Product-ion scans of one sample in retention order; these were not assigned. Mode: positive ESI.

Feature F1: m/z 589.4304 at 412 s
  mz 589.4280 intensity 100
  mz 587.2906 intensity 4
  mz 133.0877 intensity 2
  mz 529.3761 intensity 2
  mz 177.1082 intensity 2
  mz 127.1479 intensity 2
  mz 587.4088 intensity 2
  mz 197.1176 intensity 2
  mz 135.0889 intensity 2
  mz 361.2488 intensity 1
  mz 411.3489 intensity 1
  mz 415.3688 intensity 1
  mz 555.7068 intensity 1
  mz 586.4559 intensity 1
  mz 293.2114 intensity 1
  mz 530.2628 intensity 1
  mz 569.4811 intensity 1
  mz 93.0701 intensity 1
  mz 169.0840 intensity 1
  mz 429.3851 intensity 1
  mz 213.1748 intensity 1
  mz 314.7166 intensity 1

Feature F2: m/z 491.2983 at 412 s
  mz 488.3628 intensity 100
  mz 491.2963 intensity 83
  mz 489.3675 intensity 42
  mz 470.3319 intensity 9
  mz 271.0825 intensity 7
  mz 215.0160 intensity 4
  mz 489.3124 intensity 4

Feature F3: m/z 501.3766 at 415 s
  mz 501.3760 intensity 100
  mz 499.3736 intensity 17
  mz 498.2772 intensity 3
  mz 499.2918 intensity 2
  mz 175.1287 intensity 2
  mz 493.3274 intensity 2
  mz 85.0997 intensity 1
  mz 200.1536 intensity 1
  mz 241.2343 intensity 1
  mz 441.3185 intensity 1
  mz 462.3745 intensity 1
  mz 254.1398 intensity 1
  mz 267.1435 intensity 1
  mz 276.1581 intensity 1
  mz 489.9164 intensity 1
  mz 498.3397 intensity 1
  mz 309.1906 intensity 1
  mz 357.0772 intensity 1
  mz 93.0317 intensity 1
  mz 406.3392 intensity 1
  mz 117.0900 intensity 1
  mz 177.1055 intensity 1

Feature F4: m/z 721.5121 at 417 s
  mz 721.5074 intensity 100
  mz 719.4779 intensity 3
  mz 717.9485 intensity 2
  mz 207.1342 intensity 2
  mz 308.2886 intensity 2
  mz 133.0833 intensity 2
  mz 365.1291 intensity 1
  mz 293.1778 intensity 1
  mz 337.1118 intensity 1
  mz 670.9349 intensity 1
  mz 191.1023 intensity 1
  mz 149.0598 intensity 1
  mz 623.3509 intensity 1
  mz 184.0716 intensity 1
  mz 338.1077 intensity 1
  mz 719.5549 intensity 1
  mz 151.1098 intensity 1
  mz 165.0965 intensity 1
  mz 420.2256 intensity 1
  mz 718.4487 intensity 1
  mz 321.1495 intensity 1
  mz 512.0283 intensity 1

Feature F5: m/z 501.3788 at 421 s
  mz 501.3758 intensity 100
  mz 499.3778 intensity 15
  mz 89.0598 intensity 1
  mz 351.2322 intensity 1
  mz 499.2863 intensity 1
  mz 480.4049 intensity 1
  mz 445.3700 intensity 1
  mz 498.2712 intensity 1
  mz 303.9676 intensity 1
  mz 213.0039 intensity 1
  mz 145.0647 intensity 1
  mz 224.9815 intensity 1
  mz 379.2521 intensity 1
  mz 113.1349 intensity 1
  mz 175.1116 intensity 1
  mz 454.4199 intensity 1
  mz 485.3174 intensity 1
  mz 492.9653 intensity 1
  mz 343.0546 intensity 1
  mz 129.0698 intensity 1
  mz 142.9907 intensity 1
  mz 149.0535 intensity 1

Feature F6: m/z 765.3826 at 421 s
  mz 451.2670 intensity 100
  mz 337.1023 intensity 27
  mz 452.2699 intensity 21
  mz 453.2851 intensity 6
  mz 464.2751 intensity 5
  mz 338.1149 intensity 5
  mz 763.5108 intensity 5
  mz 761.4790 intensity 4
  mz 519.2312 intensity 3
  mz 591.3526 intensity 3

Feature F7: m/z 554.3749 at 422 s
  mz 554.3729 intensity 100
  mz 186.1270 intensity 11
  mz 551.2542 intensity 8
  mz 369.3367 intensity 6
  mz 360.2565 intensity 6
  mz 215.1469 intensity 5
  mz 551.8858 intensity 5
  mz 552.4603 intensity 4
  mz 552.6544 intensity 4
  mz 89.0594 intensity 4
  mz 244.1660 intensity 4
  mz 521.2857 intensity 4
  mz 552.3639 intensity 4
  mz 117.0923 intensity 4
  mz 337.1142 intensity 4
  mz 242.2830 intensity 4
  mz 536.3341 intensity 4
  mz 551.3397 intensity 4
  mz 538.3400 intensity 4
  mz 235.0822 intensity 3
  mz 260.0662 intensity 3
  mz 133.0845 intensity 3

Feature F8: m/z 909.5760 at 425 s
  mz 909.5756 intensity 100
  mz 863.5647 intensity 13
  mz 907.5618 intensity 13
  mz 864.5859 intensity 7
  mz 896.3751 intensity 7
  mz 246.1415 intensity 5
  mz 906.4506 intensity 5
  mz 906.5266 intensity 5
  mz 352.2050 intensity 5
  mz 395.3723 intensity 5
  mz 467.3188 intensity 5
  mz 594.3001 intensity 5
  mz 700.5620 intensity 5
  mz 740.7375 intensity 5
  mz 159.0902 intensity 5
  mz 500.3251 intensity 4
  mz 906.6507 intensity 4
  mz 846.4776 intensity 4
  mz 866.5850 intensity 4
  mz 905.5820 intensity 4
  mz 169.1920 intensity 4
  mz 481.3306 intensity 4

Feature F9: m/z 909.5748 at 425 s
  mz 909.5732 intensity 100
  mz 337.1122 intensity 14
  mz 907.5551 intensity 14
  mz 597.2836 intensity 13
  mz 87.0455 intensity 13
  mz 905.9828 intensity 10
  mz 906.6362 intensity 9
  mz 864.5581 intensity 7
  mz 905.5731 intensity 7
  mz 863.5555 intensity 7
  mz 560.2260 intensity 6
  mz 149.0658 intensity 6
  mz 516.3403 intensity 6
  mz 805.5292 intensity 6
  mz 273.1258 intensity 6
  mz 334.9613 intensity 6
  mz 598.2884 intensity 6
  mz 187.1126 intensity 6
  mz 716.2168 intensity 5
  mz 761.0834 intensity 5
  mz 498.2794 intensity 5
  mz 716.0822 intensity 5

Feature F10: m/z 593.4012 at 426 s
  mz 590.4315 intensity 100
  mz 593.4042 intensity 95
  mz 591.3086 intensity 30
  mz 591.4313 intensity 22
  mz 397.3516 intensity 20
  mz 591.3919 intensity 20
  mz 379.3340 intensity 11
  mz 337.1031 intensity 9
  mz 589.4432 intensity 8
  mz 157.1022 intensity 8
  mz 415.3585 intensity 8
  mz 411.3577 intensity 7
  mz 393.3454 intensity 7
  mz 429.2874 intensity 7
  mz 398.3483 intensity 6
  mz 121.1048 intensity 6
  mz 195.1760 intensity 5
  mz 310.3081 intensity 5
  mz 222.1686 intensity 5
  mz 277.2252 intensity 5
  mz 429.3776 intensity 5
  mz 199.0054 intensity 5

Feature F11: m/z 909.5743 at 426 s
  mz 909.5751 intensity 100
  mz 907.5428 intensity 9
  mz 906.6108 intensity 8
  mz 184.0830 intensity 7
  mz 337.1058 intensity 6
  mz 907.4755 intensity 6
  mz 905.5389 intensity 5
  mz 87.0446 intensity 5
  mz 865.5817 intensity 5
  mz 565.3267 intensity 5
  mz 900.5430 intensity 5
  mz 905.6116 intensity 5
  mz 313.2783 intensity 5
  mz 481.3951 intensity 5
  mz 890.5252 intensity 5
  mz 438.7937 intensity 5
  mz 648.4050 intensity 5
  mz 647.4363 intensity 4
  mz 863.5739 intensity 4
  mz 906.0600 intensity 4
  mz 907.3210 intensity 4
  mz 199.1735 intensity 4

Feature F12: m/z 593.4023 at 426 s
  mz 593.4037 intensity 100
  mz 590.4352 intensity 94
  mz 591.4167 intensity 21
  mz 411.3653 intensity 19
  mz 591.3107 intensity 15
  mz 589.4252 intensity 11
  mz 590.3742 intensity 11
  mz 393.3492 intensity 9
  mz 397.3468 intensity 9
  mz 394.3586 intensity 9
  mz 590.8120 intensity 9
  mz 412.3595 intensity 9
  mz 415.3511 intensity 7
  mz 429.3719 intensity 6
  mz 550.7837 intensity 6
  mz 573.4203 intensity 6
  mz 590.8890 intensity 6
  mz 197.0934 intensity 5
  mz 541.2140 intensity 5
  mz 85.0318 intensity 5
  mz 561.3908 intensity 5
  mz 588.2939 intensity 5

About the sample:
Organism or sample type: Homo sapiens
Acquired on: maXis
Preparation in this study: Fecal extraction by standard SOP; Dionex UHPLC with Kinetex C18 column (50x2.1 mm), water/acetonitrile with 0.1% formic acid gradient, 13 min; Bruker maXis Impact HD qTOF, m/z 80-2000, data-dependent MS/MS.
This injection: material: feces
Data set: Danone fermentation study
Repository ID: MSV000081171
